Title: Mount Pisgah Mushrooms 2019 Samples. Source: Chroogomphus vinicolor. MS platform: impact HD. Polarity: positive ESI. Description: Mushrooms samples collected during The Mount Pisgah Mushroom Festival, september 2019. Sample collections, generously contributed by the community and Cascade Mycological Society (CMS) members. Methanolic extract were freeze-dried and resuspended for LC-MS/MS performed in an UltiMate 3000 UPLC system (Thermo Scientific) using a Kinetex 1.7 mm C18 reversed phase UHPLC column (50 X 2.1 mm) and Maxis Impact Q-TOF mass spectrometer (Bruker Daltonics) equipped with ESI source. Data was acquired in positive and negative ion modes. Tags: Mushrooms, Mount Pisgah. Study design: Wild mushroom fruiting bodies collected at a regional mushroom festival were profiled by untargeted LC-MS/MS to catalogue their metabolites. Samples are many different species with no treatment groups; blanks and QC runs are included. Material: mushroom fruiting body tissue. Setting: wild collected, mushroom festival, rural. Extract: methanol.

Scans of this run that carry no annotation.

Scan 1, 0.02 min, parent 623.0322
{"mz": [289.930, 331.942, 351.947, 393.965, 413.970, 415.965, 455.985, 475.990, 477.985, 478.989, 540.004, 541.006, 558.016, 623.032], "rel_int": [40, 100, 66, 155, 113, 95, 111, 143, 276, 40, 800, 87, 222, 999]}

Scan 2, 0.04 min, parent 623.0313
{"mz": [125.965, 331.944, 351.951, 393.964, 413.971, 415.967, 455.983, 475.989, 477.986, 540.004, 541.006, 558.014, 623.032], "rel_int": [45, 101, 47, 162, 111, 111, 146, 153, 293, 786, 89, 265, 999]}

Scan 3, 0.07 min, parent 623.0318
{"mz": [289.932, 329.946, 331.942, 351.952, 393.962, 413.970, 415.966, 455.985, 457.978, 475.988, 477.985, 540.004, 541.008, 558.015, 623.032], "rel_int": [55, 42, 72, 68, 158, 106, 101, 146, 52, 162, 296, 820, 92, 234, 999]}

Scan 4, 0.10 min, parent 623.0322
{"mz": [289.930, 331.944, 351.950, 393.963, 395.959, 413.971, 415.966, 455.980, 475.988, 477.984, 540.003, 541.006, 558.015, 623.032], "rel_int": [46, 83, 63, 175, 44, 103, 120, 154, 193, 314, 784, 105, 274, 999]}

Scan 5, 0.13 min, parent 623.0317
{"mz": [289.931, 331.944, 351.950, 353.948, 393.962, 413.969, 415.966, 455.982, 457.977, 475.990, 477.985, 540.003, 541.010, 558.015, 559.019, 623.031], "rel_int": [39, 81, 69, 37, 157, 102, 78, 131, 51, 159, 292, 767, 79, 273, 36, 999]}

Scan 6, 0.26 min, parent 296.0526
{"mz": [86.065, 104.078, 105.081, 236.976, 296.052], "rel_int": [286, 999, 52, 266, 124]}

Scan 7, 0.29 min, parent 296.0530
{"mz": [71.039, 86.065, 104.078, 130.023, 150.053, 151.056, 161.973, 166.050, 236.975, 296.055], "rel_int": [41, 285, 999, 90, 552, 54, 64, 71, 218, 65]}

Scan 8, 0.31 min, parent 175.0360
{"mz": [70.031, 71.035, 97.046, 98.030, 99.997, 102.941, 112.057, 114.026, 116.043, 128.046, 130.072, 158.068], "rel_int": [999, 42, 70, 93, 42, 44, 114, 66, 151, 63, 281, 97]}

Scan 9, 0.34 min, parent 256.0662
{"mz": [86.065, 104.078, 124.012, 124.973, 125.016, 184.052], "rel_int": [47, 137, 999, 201, 54, 109]}

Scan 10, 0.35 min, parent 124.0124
{"mz": [77.005, 78.001, 79.009, 79.020, 80.017, 81.021, 96.014, 105.013, 124.012], "rel_int": [62, 599, 72, 83, 999, 176, 233, 75, 585]}

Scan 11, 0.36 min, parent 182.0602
{"mz": [77.006, 91.023, 95.019, 103.025, 105.015, 107.020, 118.037, 119.021, 120.025, 123.017, 136.050, 137.053, 147.019], "rel_int": [65, 999, 399, 42, 46, 150, 51, 568, 41, 448, 594, 40, 55]}

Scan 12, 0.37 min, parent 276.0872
{"mz": [140.986, 141.993, 143.003, 156.983, 166.969, 174.971, 185.041, 200.066, 201.071, 244.058], "rel_int": [547, 63, 41, 43, 40, 45, 125, 999, 137, 47]}

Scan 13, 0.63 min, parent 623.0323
{"mz": [289.931, 331.943, 351.951, 393.963, 413.967, 415.965, 455.984, 475.988, 477.983, 540.004, 541.006, 558.017, 623.032], "rel_int": [57, 91, 75, 204, 107, 118, 150, 196, 324, 841, 74, 284, 999]}

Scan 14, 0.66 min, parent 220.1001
{"mz": [67.022, 69.994, 72.011, 73.990, 81.038, 85.033, 90.023, 95.019, 96.051, 97.994, 98.945, 116.007, 124.049, 130.975, 142.058, 160.074, 184.078, 202.090], "rel_int": [137, 100, 91, 71, 71, 81, 332, 152, 70, 272, 89, 94, 999, 69, 132, 60, 279, 231]}

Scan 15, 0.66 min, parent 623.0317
{"mz": [287.935, 289.933, 331.943, 333.937, 351.948, 393.964, 413.969, 415.966, 455.984, 457.978, 475.990, 477.986, 478.983, 540.003, 541.005, 558.015, 623.033], "rel_int": [38, 40, 72, 41, 70, 165, 125, 101, 153, 44, 186, 296, 50, 854, 74, 275, 999]}

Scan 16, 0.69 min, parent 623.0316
{"mz": [289.930, 331.942, 351.948, 393.963, 413.970, 415.967, 455.982, 457.977, 475.989, 477.985, 540.004, 541.006, 558.014, 623.032], "rel_int": [45, 97, 73, 177, 88, 96, 127, 56, 165, 325, 839, 81, 225, 999]}

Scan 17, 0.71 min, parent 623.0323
{"mz": [289.929, 290.915, 331.942, 351.950, 353.942, 373.956, 393.963, 413.969, 415.965, 455.983, 457.979, 475.988, 477.985, 540.003, 541.004, 558.014, 559.017, 623.032], "rel_int": [41, 44, 81, 86, 42, 44, 223, 124, 106, 185, 63, 175, 331, 814, 100, 263, 41, 999]}

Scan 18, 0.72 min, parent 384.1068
{"mz": [136.035, 162.055, 188.036, 192.030, 206.049, 234.045, 252.057, 253.058], "rel_int": [157, 302, 179, 151, 97, 205, 999, 99]}

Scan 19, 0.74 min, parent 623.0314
{"mz": [289.929, 290.916, 291.925, 331.945, 351.949, 353.945, 393.961, 413.969, 415.966, 455.982, 457.978, 475.990, 477.985, 478.989, 540.004, 541.005, 558.016, 623.031], "rel_int": [61, 40, 44, 92, 96, 65, 194, 136, 93, 155, 51, 187, 320, 38, 862, 85, 267, 999]}

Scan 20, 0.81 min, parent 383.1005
{"mz": [73.991, 116.008, 121.001, 122.004, 130.024, 134.019, 172.041, 182.023, 199.051, 200.037, 246.044, 252.056, 263.072], "rel_int": [41, 144, 999, 118, 104, 178, 58, 191, 54, 189, 54, 53, 169]}

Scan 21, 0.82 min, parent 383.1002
{"mz": [84.014, 116.008, 121.001, 122.004, 130.024, 134.019, 135.022, 182.023, 200.037, 228.037, 245.062, 252.055, 263.071, 313.192], "rel_int": [62, 44, 999, 66, 156, 277, 44, 224, 176, 91, 77, 97, 123, 41]}

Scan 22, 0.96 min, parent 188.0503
{"mz": [84.926, 91.023, 115.026, 116.031, 117.031, 118.038, 142.039, 143.048, 144.055, 146.038, 155.037, 170.038], "rel_int": [69, 211, 475, 63, 141, 999, 242, 581, 215, 265, 47, 95]}

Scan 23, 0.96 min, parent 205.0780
{"mz": [91.023, 115.026, 117.030, 118.038, 119.040, 130.038, 132.055, 142.040, 143.047, 144.056, 146.035, 147.037, 158.093, 159.069, 170.038, 188.050], "rel_int": [49, 140, 169, 999, 86, 129, 248, 231, 332, 403, 888, 50, 63, 167, 178, 93]}

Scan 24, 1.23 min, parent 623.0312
{"mz": [289.929, 331.944, 351.950, 393.962, 413.971, 415.965, 455.981, 457.981, 475.991, 477.985, 540.004, 541.006, 558.016, 623.032], "rel_int": [65, 69, 58, 155, 109, 120, 140, 51, 162, 287, 799, 105, 287, 999]}

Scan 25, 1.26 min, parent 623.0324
{"mz": [289.933, 331.943, 351.950, 393.965, 413.968, 415.968, 455.983, 457.976, 475.989, 477.984, 478.981, 540.003, 541.008, 558.014, 623.031], "rel_int": [49, 86, 73, 134, 117, 120, 148, 62, 163, 304, 52, 815, 90, 256, 999]}

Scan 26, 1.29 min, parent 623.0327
{"mz": [289.928, 331.944, 351.952, 393.963, 413.968, 415.966, 455.983, 457.973, 475.989, 477.985, 540.003, 541.007, 558.015, 623.032], "rel_int": [55, 81, 56, 155, 106, 89, 156, 43, 181, 309, 864, 99, 267, 999]}

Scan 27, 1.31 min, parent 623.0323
{"mz": [289.929, 290.911, 291.925, 331.941, 351.951, 393.965, 413.969, 415.967, 455.983, 457.978, 475.991, 477.985, 540.004, 541.008, 558.017, 623.032], "rel_int": [51, 49, 39, 95, 53, 174, 104, 108, 146, 47, 164, 267, 787, 75, 224, 999]}

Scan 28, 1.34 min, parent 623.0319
{"mz": [289.930, 331.945, 351.950, 393.964, 413.971, 415.965, 455.981, 457.979, 475.989, 477.984, 540.004, 541.004, 558.015, 623.033], "rel_int": [49, 84, 39, 161, 88, 85, 184, 39, 144, 301, 855, 68, 240, 999]}

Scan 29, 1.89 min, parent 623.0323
{"mz": [289.927, 331.944, 351.950, 393.963, 413.973, 415.965, 455.984, 475.989, 477.985, 540.004, 541.005, 558.012, 623.032], "rel_int": [55, 86, 83, 157, 70, 94, 180, 208, 375, 880, 104, 242, 999]}

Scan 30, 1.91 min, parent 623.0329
{"mz": [289.931, 331.944, 351.951, 373.956, 393.963, 413.970, 415.967, 455.983, 457.976, 475.990, 477.985, 540.003, 541.006, 558.014, 623.032], "rel_int": [51, 71, 55, 44, 142, 104, 110, 155, 40, 161, 384, 842, 108, 250, 999]}

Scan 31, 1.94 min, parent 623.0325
{"mz": [289.929, 331.944, 351.951, 353.948, 393.963, 413.973, 415.964, 455.982, 475.988, 477.985, 478.979, 540.005, 541.008, 558.014, 559.017, 623.032], "rel_int": [48, 89, 80, 41, 165, 127, 111, 143, 169, 270, 46, 811, 86, 245, 38, 999]}

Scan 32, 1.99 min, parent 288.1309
{"mz": [84.012, 84.927, 95.055, 96.060, 102.027, 111.052, 113.067, 114.072, 130.020, 138.976, 141.065, 148.038, 170.972], "rel_int": [93, 74, 942, 75, 52, 489, 999, 59, 95, 48, 78, 161, 45]}

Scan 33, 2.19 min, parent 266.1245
{"mz": [84.927, 84.997, 98.958, 105.003, 123.022, 130.978, 136.037, 140.892, 144.078, 144.967, 148.078, 153.001, 176.982, 185.984, 207.045, 250.914, 266.124], "rel_int": [125, 999, 61, 164, 55, 113, 151, 65, 172, 106, 55, 117, 56, 62, 231, 57, 134]}

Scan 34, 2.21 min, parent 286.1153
{"mz": [84.013, 93.040, 95.056, 111.052, 112.056, 113.068, 130.023], "rel_int": [42, 112, 157, 999, 75, 130, 54]}

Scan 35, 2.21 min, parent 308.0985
{"mz": [111.052, 123.979, 124.009, 152.006, 170.018, 179.017, 179.047, 181.065, 197.030, 214.057, 232.068, 262.058, 262.089, 263.065, 282.086, 290.088, 296.061, 308.098], "rel_int": [106, 34, 57, 34, 40, 83, 621, 39, 109, 35, 37, 42, 117, 55, 65, 69, 34, 999]}

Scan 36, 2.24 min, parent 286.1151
{"mz": [84.012, 93.039, 95.055, 102.025, 111.052, 113.068, 130.024, 139.052, 148.036], "rel_int": [110, 148, 353, 42, 999, 311, 119, 43, 58]}

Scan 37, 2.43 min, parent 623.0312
{"mz": [289.931, 331.943, 351.950, 393.963, 413.968, 415.967, 455.983, 457.976, 475.991, 477.985, 478.986, 540.003, 541.007, 558.014, 623.031], "rel_int": [47, 71, 56, 132, 92, 101, 155, 44, 148, 288, 38, 835, 75, 229, 999]}

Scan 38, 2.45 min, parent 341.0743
{"mz": [110.039, 168.990, 185.033, 187.000, 195.043, 295.064, 323.059, 341.073], "rel_int": [59, 56, 75, 279, 553, 121, 54, 999]}

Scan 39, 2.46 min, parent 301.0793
{"mz": [79.020, 81.038, 93.039, 109.036, 110.040, 127.048, 137.034, 155.045, 255.073], "rel_int": [78, 662, 70, 999, 63, 140, 332, 65, 66]}

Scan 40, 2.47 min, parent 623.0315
{"mz": [289.930, 291.926, 311.938, 331.944, 351.953, 353.946, 373.955, 393.961, 413.969, 415.968, 455.982, 457.977, 475.989, 477.985, 540.004, 541.007, 558.014, 623.032], "rel_int": [50, 47, 37, 91, 48, 49, 37, 165, 97, 92, 140, 43, 170, 248, 730, 96, 209, 999]}

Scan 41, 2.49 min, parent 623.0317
{"mz": [289.928, 291.928, 331.943, 351.952, 393.962, 413.971, 415.964, 455.983, 457.980, 475.990, 477.985, 540.004, 541.008, 558.016, 623.032], "rel_int": [50, 39, 75, 48, 118, 133, 74, 117, 43, 156, 274, 816, 87, 242, 999]}

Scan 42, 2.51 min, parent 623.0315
{"mz": [289.932, 331.941, 351.953, 393.963, 413.970, 415.965, 455.980, 457.978, 475.991, 477.984, 540.004, 541.003, 558.017, 623.031], "rel_int": [50, 87, 68, 164, 101, 108, 141, 39, 131, 306, 781, 78, 310, 999]}

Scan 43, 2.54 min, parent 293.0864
{"mz": [83.016, 105.041, 119.057, 132.943, 135.090, 138.981, 147.020, 151.087, 152.998, 161.071, 164.017, 179.011, 184.993, 189.069, 218.075, 237.059, 247.077, 293.086], "rel_int": [40, 38, 71, 44, 34, 33, 56, 46, 103, 52, 52, 66, 49, 39, 33, 34, 429, 999]}

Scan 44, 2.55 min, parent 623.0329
{"mz": [289.929, 290.918, 329.950, 331.944, 351.948, 393.963, 413.969, 415.965, 455.981, 475.992, 477.986, 478.988, 540.003, 541.008, 558.015, 623.032], "rel_int": [43, 40, 50, 92, 48, 172, 110, 106, 149, 135, 318, 44, 855, 82, 225, 999]}

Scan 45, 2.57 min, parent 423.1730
{"mz": [102.007, 103.010, 126.027, 127.012, 131.038, 132.023, 142.061, 149.051, 175.029, 180.043, 184.077, 198.057, 221.065, 261.110, 293.103, 294.107, 405.162, 406.162], "rel_int": [166, 145, 187, 84, 108, 123, 107, 999, 95, 266, 98, 143, 129, 118, 507, 90, 406, 136]}

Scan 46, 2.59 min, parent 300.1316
{"mz": [91.023, 93.039, 95.056, 98.029, 111.053, 112.053, 144.041], "rel_int": [66, 109, 84, 156, 999, 44, 101]}

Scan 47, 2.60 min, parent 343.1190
{"mz": [109.036, 111.051, 149.076, 175.049, 201.031, 202.033, 209.059, 212.990, 213.047, 256.067, 269.039, 298.087, 325.106, 343.120], "rel_int": [42, 54, 50, 51, 92, 50, 58, 50, 241, 49, 86, 40, 136, 999]}

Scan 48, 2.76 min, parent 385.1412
{"mz": [137.034, 139.014, 140.043, 163.016, 176.023, 177.034, 181.030, 189.033, 205.031, 206.033, 213.074, 217.029, 218.035, 235.043, 236.046, 247.081, 253.057, 259.081], "rel_int": [64, 103, 100, 999, 104, 162, 180, 193, 810, 132, 83, 243, 64, 742, 132, 127, 113, 145]}

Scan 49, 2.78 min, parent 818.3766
{"mz": [411.101, 525.175, 528.220, 529.227, 554.220, 556.216, 557.220, 558.218, 560.211, 561.214, 816.382, 818.375], "rel_int": [47, 94, 87, 43, 71, 999, 284, 73, 343, 92, 63, 867]}

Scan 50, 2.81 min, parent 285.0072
{"mz": [92.018, 108.016, 109.017, 110.031, 129.991, 155.987, 156.990, 231.046], "rel_int": [634, 999, 49, 41, 122, 842, 63, 76]}

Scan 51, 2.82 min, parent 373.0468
{"mz": [148.999, 188.998, 215.053, 253.036, 271.046, 272.048, 281.030, 299.042, 300.046, 309.028, 327.038, 328.042], "rel_int": [100, 156, 46, 58, 999, 118, 92, 553, 80, 40, 464, 107]}

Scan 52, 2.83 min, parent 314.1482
{"mz": [79.022, 81.037, 84.012, 91.023, 93.039, 95.055, 102.026, 105.041, 107.057, 109.036, 121.074, 130.024, 131.027, 131.059, 139.086, 148.036, 149.071, 167.084], "rel_int": [110, 274, 445, 115, 295, 118, 348, 209, 750, 874, 776, 999, 97, 147, 220, 719, 700, 400]}

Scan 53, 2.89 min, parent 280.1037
{"mz": [77.004, 79.021, 84.012, 91.023, 95.055, 102.027, 103.026, 105.041, 106.045, 130.024, 137.001, 148.037], "rel_int": [49, 41, 437, 109, 43, 157, 72, 999, 110, 386, 46, 138]}

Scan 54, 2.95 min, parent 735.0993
{"mz": [283.047, 311.044, 312.047, 313.049, 339.040, 340.041, 357.051, 358.054, 359.056, 377.018, 379.033, 380.038, 381.036, 397.045, 398.047], "rel_int": [77, 530, 234, 118, 104, 52, 128, 94, 64, 48, 999, 235, 54, 381, 59]}

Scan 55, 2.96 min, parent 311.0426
{"mz": [181.044, 188.998, 199.057, 209.044, 237.038, 255.050, 256.054, 283.046, 311.044], "rel_int": [124, 66, 180, 60, 68, 999, 139, 155, 76]}

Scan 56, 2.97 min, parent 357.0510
{"mz": [133.002, 148.999, 188.998, 199.056, 255.050, 256.053, 265.034, 283.046, 284.050, 311.043, 312.046], "rel_int": [40, 50, 51, 103, 999, 153, 42, 448, 63, 411, 51]}

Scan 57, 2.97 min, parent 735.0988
{"mz": [311.045, 312.046, 313.046, 339.039, 340.036, 357.051, 358.051, 377.020, 377.150, 379.034, 380.037, 397.045], "rel_int": [195, 148, 111, 50, 42, 83, 58, 64, 47, 999, 261, 293]}

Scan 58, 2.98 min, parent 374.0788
{"mz": [107.021, 131.022, 149.000, 188.995, 193.030, 227.055, 255.050, 256.054, 257.058, 265.033, 271.046, 283.046, 284.050, 293.030, 299.043, 311.042, 312.048, 327.042], "rel_int": [56, 67, 46, 63, 100, 48, 861, 151, 60, 41, 77, 685, 87, 42, 42, 999, 88, 73]}

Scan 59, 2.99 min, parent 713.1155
{"mz": [283.047, 311.044, 312.047, 339.039, 357.051, 622.031, 623.030], "rel_int": [58, 999, 180, 79, 151, 57, 51]}

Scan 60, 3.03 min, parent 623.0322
{"mz": [289.930, 331.944, 351.950, 353.948, 393.963, 413.968, 415.967, 455.983, 457.980, 475.989, 477.985, 540.004, 541.009, 558.015, 623.031], "rel_int": [43, 97, 67, 43, 173, 98, 124, 164, 46, 185, 338, 851, 90, 271, 999]}

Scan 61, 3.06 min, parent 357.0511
{"mz": [149.000, 227.052, 237.037, 255.050, 256.053, 265.030, 283.046, 284.049, 311.041], "rel_int": [63, 41, 41, 999, 150, 46, 512, 71, 478]}

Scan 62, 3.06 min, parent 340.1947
{"mz": [125.998, 127.006, 131.023, 143.000, 151.087, 185.078, 186.082, 237.125, 283.045, 296.203], "rel_int": [135, 414, 51, 53, 43, 999, 90, 121, 40, 167]}

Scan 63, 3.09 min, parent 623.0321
{"mz": [289.934, 331.942, 351.952, 391.968, 393.965, 413.970, 415.967, 455.982, 457.977, 475.991, 477.985, 540.005, 541.006, 558.014, 623.032], "rel_int": [44, 74, 50, 36, 161, 89, 112, 126, 40, 123, 264, 819, 87, 235, 999]}

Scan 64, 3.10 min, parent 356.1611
{"mz": [91.023, 93.038, 105.041, 107.056, 117.042, 119.058, 134.018, 135.052, 145.076, 147.055, 151.088, 159.093, 199.056, 255.050, 256.054, 283.046, 311.043, 312.047], "rel_int": [75, 76, 59, 75, 66, 259, 69, 58, 73, 94, 238, 215, 61, 999, 174, 407, 300, 73]}

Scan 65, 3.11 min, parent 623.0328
{"mz": [125.965, 289.932, 331.943, 351.950, 373.956, 393.961, 395.959, 413.970, 415.966, 455.982, 475.989, 477.984, 540.005, 541.004, 558.016, 623.031], "rel_int": [43, 43, 77, 58, 37, 118, 39, 102, 109, 145, 152, 305, 801, 77, 264, 999]}

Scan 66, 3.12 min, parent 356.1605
{"mz": [133.003, 141.995, 148.998, 160.999, 186.050, 201.073, 227.061, 237.035, 245.067, 255.051, 256.054, 265.035, 283.047, 284.052, 311.042, 312.047], "rel_int": [61, 73, 74, 46, 64, 137, 44, 40, 108, 999, 189, 82, 388, 117, 357, 117]}

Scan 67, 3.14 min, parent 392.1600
{"mz": [130.038, 170.020, 201.106, 244.113, 245.097, 263.111, 264.115, 346.150, 392.160], "rel_int": [30, 36, 60, 59, 115, 713, 178, 73, 999]}

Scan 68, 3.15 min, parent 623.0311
{"mz": [289.931, 331.944, 333.940, 351.951, 353.945, 393.963, 413.971, 415.965, 455.984, 457.979, 475.992, 477.985, 540.004, 541.006, 558.015, 623.032], "rel_int": [39, 80, 37, 81, 38, 142, 106, 102, 152, 45, 147, 266, 788, 112, 226, 999]}

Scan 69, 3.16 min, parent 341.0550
{"mz": [133.003, 149.071, 239.054, 240.057, 267.051, 295.047, 296.052], "rel_int": [94, 64, 999, 161, 267, 421, 44]}

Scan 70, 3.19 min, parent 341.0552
{"mz": [121.003, 133.003, 183.058, 239.054, 240.058, 267.050, 295.046, 296.050], "rel_int": [42, 63, 48, 999, 131, 225, 311, 48]}

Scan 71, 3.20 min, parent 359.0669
{"mz": [121.001, 122.005, 149.000, 197.040, 225.038, 239.052, 253.033, 255.050, 281.031, 282.036, 283.047, 285.063, 295.048, 299.042, 309.028, 311.041], "rel_int": [999, 95, 61, 45, 69, 40, 228, 186, 960, 161, 106, 42, 47, 69, 59, 59]}

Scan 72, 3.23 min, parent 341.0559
{"mz": [107.057, 123.053, 165.029, 172.994, 188.935, 218.999, 239.054, 240.055, 267.052, 281.083, 295.047, 296.049, 323.108, 339.166], "rel_int": [45, 41, 50, 45, 41, 42, 999, 90, 385, 42, 283, 50, 43, 58]}

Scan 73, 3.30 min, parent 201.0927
{"mz": [67.020, 71.015, 81.037, 91.023, 93.039, 95.018, 95.055, 96.063, 109.072, 119.058, 137.069], "rel_int": [167, 48, 101, 344, 248, 41, 999, 41, 291, 183, 174]}

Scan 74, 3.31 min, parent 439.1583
{"mz": [213.057, 221.032, 231.072, 239.044, 240.044, 257.054, 258.058, 275.066, 276.069, 293.079], "rel_int": [43, 110, 49, 584, 44, 999, 70, 901, 128, 45]}
